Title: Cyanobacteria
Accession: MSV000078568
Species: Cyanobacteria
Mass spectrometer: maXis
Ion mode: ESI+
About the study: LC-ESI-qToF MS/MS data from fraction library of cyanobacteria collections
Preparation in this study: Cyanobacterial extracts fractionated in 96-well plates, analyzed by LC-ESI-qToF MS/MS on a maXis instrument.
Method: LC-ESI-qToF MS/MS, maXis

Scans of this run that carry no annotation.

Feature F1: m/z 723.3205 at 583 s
447.2479 100
448.2495 28
721.4792 19
299.1980 10
137.0593 9
173.0227 9
466.2615 9
159.1150 9
304.2441 9
317.2283 9
498.9403 9
552.5214 9
554.4079 9
147.1119 8
375.1507 8
179.1429 8
576.6801 8
587.2644 8
257.1251 8
317.1716 8
359.2140 8
393.2462 8
133.0979 8
419.1535 8
473.2739 8
201.0595 8
270.9689 8
595.3690 8

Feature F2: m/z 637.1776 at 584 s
559.2675 100
619.2850 40
560.2698 36
587.2616 28
620.2931 22
549.2833 19
226.9500 19
621.2906 17
459.2245 15
503.2411 15
588.2612 12
474.2376 12
486.2037 12
578.2887 11
500.2231 11
531.2382 11
513.2286 10
499.2128 10
294.9348 9
577.2748 9
605.2749 9
473.2365 9
435.2426 8
477.2473 8
516.2463 8
559.3422 8
561.2767 8
421.2283 7

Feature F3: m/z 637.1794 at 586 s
559.1144 100
619.1203 65
560.1168 39
587.1000 38
620.1200 27
588.1036 15
578.1224 14
473.1006 14
549.1324 12
561.1179 11
503.1005 10
485.0974 10
531.0938 7
486.0700 7
499.0740 7
459.0888 7
621.1232 7
504.1059 6
513.0851 6
500.0779 6
589.1075 5
550.1338 5
515.0945 5
407.1070 5
477.0928 5
476.0832 5
474.1060 5
430.7950 4

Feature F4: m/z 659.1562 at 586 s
599.0963 100
600.1033 99
657.1861 95
641.0956 67
583.0990 65
609.0833 54
627.0836 51
642.1085 47
615.1241 44
319.0216 43
581.0399 40
541.0732 39
620.1267 39
616.1326 38
656.2103 38
538.0840 37
610.0817 36
619.1341 35
559.1339 30
643.0994 30
511.0342 29
631.1102 29
275.9143 28
121.0337 28
253.1238 27
517.0909 27
540.0646 26
628.0863 26

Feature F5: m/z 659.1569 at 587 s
598.9309 100
599.9336 93
640.9163 87
627.9154 73
656.9993 63
626.9111 63
384.9863 44
608.9175 43
582.9739 37
586.9307 36
600.9316 34
580.9009 29
385.9838 28
618.9464 28
656.1317 28
536.9359 27
539.9069 27
583.9476 27
656.0584 27
109.0447 26
516.9573 26
534.9988 25
136.9843 25
240.9969 25
642.9308 25
643.9766 25
294.7465 24
513.9455 24

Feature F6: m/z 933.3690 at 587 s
447.0060 100
507.9991 99
915.0457 91
430.6826 80
931.0289 64
560.9720 59
363.7406 52
461.9853 51
892.0629 48
905.0382 47
311.1671 46
892.1699 46
890.0446 43
489.7962 42
300.8672 41
507.0357 40
509.0383 40
619.9838 38
859.0327 38
889.0363 38
916.0355 37
287.0147 36
851.0532 36
914.9395 36
172.9830 36
452.0490 36
459.0161 36
478.9825 36

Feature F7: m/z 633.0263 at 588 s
558.9619 100
618.9489 33
586.9391 24
548.9818 12
559.9667 10
502.9639 10
484.9625 9
472.9686 8
458.9631 8
485.9416 8
514.9628 7
590.9590 6
530.9428 6
619.9531 6
577.9653 6
587.9453 5
498.9318 5
631.1419 5
422.0117 4
434.9701 4
460.9449 4
462.9668 4
474.9444 4
604.9446 4
421.0054 4
226.8227 4
354.8728 3
370.8899 3

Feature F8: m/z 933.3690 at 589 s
931.2707 100
509.1561 76
889.2884 70
915.2852 68
916.2674 53
443.1614 52
447.1380 52
510.1280 52
929.2875 52
591.0883 52
890.2831 50
471.1128 43
226.8928 40
425.1505 40
917.2930 40
320.7878 39
508.1434 39
913.3342 38
624.7014 37
735.1454 37
246.0810 35
853.3185 35
593.7086 34
370.7652 34
476.1189 34
850.2908 33
906.2399 33
457.1158 32

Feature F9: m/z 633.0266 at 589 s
559.1140 100
619.1188 47
587.1028 41
485.0952 27
631.3176 25
362.8286 20
473.1040 19
226.8828 19
372.9907 14
560.1176 13
459.0963 12
531.0829 12
549.1393 11
622.1183 10
211.1083 10
576.1702 10
474.1111 9
273.1544 9
486.1691 9
629.2861 9
598.7560 9
158.9414 8
164.8725 8
261.0998 8
578.1284 8
486.0890 8
406.0926 8
177.0421 8

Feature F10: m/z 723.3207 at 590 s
447.2498 100
448.2494 22
449.2583 14
721.4919 13
173.0205 12
466.2655 11
719.4962 11
296.3312 10
287.1156 9
417.3849 9
96.1206 8
133.0847 8
270.9798 8
193.0427 8
415.2737 8
425.2577 8
499.0445 8
135.0013 8
343.1673 8
720.4801 8
397.2471 8
451.2705 8
669.4882 8
659.2734 7
333.2109 7
271.0912 7
320.1814 7
342.1507 7

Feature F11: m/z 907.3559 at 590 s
226.9503 100
903.5668 80
904.5543 76
903.5113 67
447.2538 59
905.5374 58
471.2547 41
803.4560 35
480.2774 34
904.5018 34
905.5128 32
508.8940 31
551.3876 31
273.1854 30
355.2328 29
133.0892 28
153.0517 27
182.8350 27
144.1064 27
277.1561 27
447.0492 27
455.2525 26
466.5641 26
542.8796 26
740.3906 26
771.4962 26
357.0690 25
396.2127 25

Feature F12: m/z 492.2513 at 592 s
218.1151 100
219.1219 37
133.0913 34
427.3043 27
431.9400 27
489.3662 27
440.1419 25
271.3102 24
481.5570 22
417.5060 21
243.2876 21
268.2968 21
203.1390 20
312.8390 20
173.0230 20
325.8777 19
433.2436 19
435.3502 19
176.0698 19
188.1024 19
415.9827 19
462.7416 19
174.0899 19
429.2685 19
270.3151 18
422.7427 18
190.1218 18
450.9568 18

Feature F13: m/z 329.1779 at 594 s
285.2776 100
286.2812 80
327.1386 61
268.2664 51
162.9048 40
129.9852 37
233.1350 36
313.3315 35
219.2098 33
220.9366 33
269.2718 32
286.1511 32
121.0999 31
135.0032 31
115.0742 30
296.1530 30
304.2967 30
275.1547 29
287.2780 28
326.3681 26
291.1917 26
327.1988 26
175.1072 25
194.1871 25
309.3151 24
147.9070 24

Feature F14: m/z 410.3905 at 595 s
93.0704 100
154.0237 81
223.1069 81
299.2704 78
304.1609 78
394.2572 78
123.1095 76
121.0649 69
132.9924 67
394.3520 67
352.2802 66
294.3171 64
186.2130 63
256.2167 63
345.0375 63
153.0138 61
175.1467 61
369.3692 61
342.1275 58
408.3232 57
242.2797 55
153.0522 52
245.0564 52
343.1440 52
330.2435 46
408.2874 42

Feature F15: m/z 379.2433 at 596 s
377.2977 100
377.3307 30
361.2217 28
376.2509 26
243.9518 25
377.2077 23
123.1117 22
377.2557 22
145.1036 21
245.1156 19
175.0308 19
228.1940 19
226.9483 18
158.9594 18
209.1263 17
311.1163 17
361.3328 17
203.1812 17
303.1935 17
313.1694 17
317.1752 16
330.2415 15
374.9311 15
338.1567 15
377.1756 13

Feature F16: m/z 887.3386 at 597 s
425.2711 100
883.5289 99
149.1413 83
884.5235 72
426.2882 70
187.8865 68
191.1104 68
573.2925 68
465.3812 65
502.2794 65
885.5413 63
337.1987 62
126.1036 61
259.1680 61
273.2224 60
274.2197 60
418.4979 60
859.4376 60
254.1822 59
254.8044 59
379.1231 57
461.2567 57
466.5309 57
149.0368 56
301.2114 56
593.2686 55
412.2527 54
424.8515 54

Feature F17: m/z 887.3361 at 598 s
425.2779 100
465.2616 94
466.5326 91
226.9515 76
273.2146 76
447.2437 72
463.2803 72
240.1167 65
495.5688 64
437.2646 63
465.2959 61
885.5436 59
542.2803 58
212.1096 57
215.1137 56
336.1951 55
445.2787 55
468.8911 55
191.0372 54
442.2674 54
271.2051 53
373.0076 51
884.5383 51
218.1448 49
258.2274 49
455.2769 49
125.0245 48
344.1292 48

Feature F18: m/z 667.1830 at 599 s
566.2826 100
549.2875 73
503.2429 49
567.2842 44
649.2996 41
466.2386 40
422.2401 39
593.2714 39
576.2671 38
504.2405 36
521.2870 32
594.2830 31
551.2694 29
522.2955 27
550.2864 24
575.2685 24
489.2191 22
552.2708 22
565.2789 21
568.2994 21
523.2963 21
491.2166 21
621.2999 20
467.2289 20
650.3007 20
663.4408 18
421.2352 18
415.3168 18

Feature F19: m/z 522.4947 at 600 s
520.5752 100
288.9243 73
332.3311 57
441.3105 53
499.7494 52
436.4792 51
488.3345 51
234.1293 49
332.1316 43
451.2305 43
252.8746 42
489.7646 42
389.8796 41
520.6338 41
489.3596 41
153.0964 40
179.0283 40
287.1717 40
320.8676 40
339.1745 40
363.2414 40
504.3683 40
457.2354 38
243.0171 36
416.2822 36
433.3545 36
193.0849 35
520.3372 35

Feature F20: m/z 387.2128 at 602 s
191.0653 100
371.2288 82
385.2337 78
385.2919 78
190.0615 72
203.0692 59
214.0994 46
166.0797 45
314.1109 40
367.2199 38
249.0789 37
341.1608 37
345.2820 37
107.9666 36
286.2088 36
318.1582 36
327.3270 36
201.0740 35
371.1157 35
383.7678 33
157.1012 33
358.3215 33
192.0417 32
329.1619 32
384.3632 32
177.0495 31
339.2780 29
192.0720 28

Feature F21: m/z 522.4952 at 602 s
415.2756 100
457.3000 80
520.5690 74
270.3099 70
488.3370 64
413.3329 51
271.3299 50
385.8717 50
434.2300 50
490.7660 49
404.1530 48
184.8852 47
221.0375 47
519.8251 47
177.1170 44
271.2086 44
274.2317 44
519.3633 44
226.9427 43
487.2503 43
261.1326 42
469.7535 42
443.8441 41
281.2585 40
504.3740 40
439.1657 39
194.0017 38
238.2275 38

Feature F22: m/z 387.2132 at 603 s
385.2911 100
349.2721 70
385.2281 68
254.0750 43
190.0650 40
376.7643 40
246.0329 40
354.7636 38
385.1397 38
273.2541 37
314.2979 37
253.0611 37
349.2274 36
249.9088 35
384.6963 35
177.1091 34
192.0362 34
149.1003 34
385.1993 34
373.2348 33
217.0826 32
283.2677 32
372.2283 31
149.0202 30
192.0776 30
247.0670 30
250.1699 30
287.1557 29

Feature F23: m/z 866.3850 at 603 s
441.2556 100
575.2929 90
273.2235 71
425.2710 71
560.3034 68
864.5056 64
848.5271 57
574.3200 55
426.2852 51
414.2641 50
159.1179 50
135.1122 44
397.3339 42
863.5085 41
565.3179 40
191.1054 38
424.2909 38
821.5570 38
329.2271 37
201.0487 36
864.7737 36
171.1152 35
219.1683 35
274.2174 34
442.2612 34
119.0897 33
167.1071 33
271.2022 32

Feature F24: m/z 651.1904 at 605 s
559.2634 100
560.2704 49
649.4531 48
633.3058 43
634.3049 31
561.2741 23
587.2620 23
473.2301 22
485.2392 21
226.9494 20
549.2802 18
605.2725 18
578.2908 17
503.2408 16
588.2653 16
550.2948 15
580.2874 15
447.9081 15
486.2245 15
430.9078 14
551.2532 14
579.2864 14
499.2063 14
463.2120 13
401.9793 13
605.3232 13
563.3169 12
533.2591 12

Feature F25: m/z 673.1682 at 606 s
599.2616 100
671.4961 93
627.2581 87
600.2704 71
158.9599 61
601.2666 51
670.4452 51
600.3151 43
537.2318 43
195.0982 41
602.2803 41
583.2743 38
628.2667 38
292.2733 34
671.3869 33
669.9445 32
191.1126 30
633.3023 30
317.1762 29
362.9319 29
199.0703 28
135.1146 27
265.1418 26
610.3056 26
484.2118 26
539.2505 26
431.1676 25
486.2631 25

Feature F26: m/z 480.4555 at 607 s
477.3214 100
441.3289 90
411.1680 68
273.0865 57
436.3519 56
167.0378 54
268.1049 54
141.1265 53
257.2216 52
257.3078 52
478.5419 52
309.1935 51
261.1393 49
407.2515 49
477.2225 49
387.8055 48
477.2750 48
439.3414 47
441.2915 47
145.0993 46
413.3253 46
465.3612 46
442.3000 44

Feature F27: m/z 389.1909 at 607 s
371.2235 100
149.0264 59
193.0486 50
277.0930 35
120.9930 34
206.0565 34
387.3902 30
133.0823 30
227.1199 30
219.1191 27
387.2776 26
138.0679 25
387.2076 24
167.0300 24
273.2346 24
320.2703 24
252.8049 23
297.3330 23
184.0611 23
192.0409 23
225.1629 23
189.2232 22
336.3198 22
347.2819 22
184.8935 21
279.1338 21
315.1524 21

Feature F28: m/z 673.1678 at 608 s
671.4980 100
671.4031 84
583.2717 60
599.2585 50
524.2418 40
627.2628 38
655.2880 37
600.2611 35
537.2287 35
363.1877 34
609.2487 33
628.2617 33
177.1037 29
430.9120 29
408.3159 29
541.2526 27
601.2704 27
659.4596 27
625.3798 26
539.2108 25
350.1948 24
469.9089 24
498.9103 24
641.4094 24
589.0029 23
657.2795 23
133.1005 23
426.2727 22

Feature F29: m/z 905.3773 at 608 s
447.2468 100
903.5151 78
429.3354 74
389.2708 58
463.2256 57
634.8677 57
829.5310 56
151.0724 55
537.2883 53
226.9474 48
854.6802 46
859.5735 46
273.2168 45
430.9188 44
830.5317 44
257.2246 43
902.6339 43
770.8390 42
495.2982 41
448.2652 40
902.5329 39
294.9358 38
283.2676 36
513.2684 36
494.3165 36
891.5191 36
901.6022 36
133.1028 35

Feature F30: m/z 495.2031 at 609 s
414.2780 100
226.9498 98
493.5633 93
415.2768 90
362.9287 79
270.3150 74
99.0273 58
126.1037 54
436.2514 54
450.1965 52
430.9067 51
463.2852 51
413.2608 49
492.2965 49
249.0725 46
492.3318 46
492.5416 46
240.2833 45
250.0722 45
474.3142 45
273.2374 44
233.9532 43
344.8753 43
423.6555 43
265.8092 42
271.3101 42
288.9283 42
364.1909 42
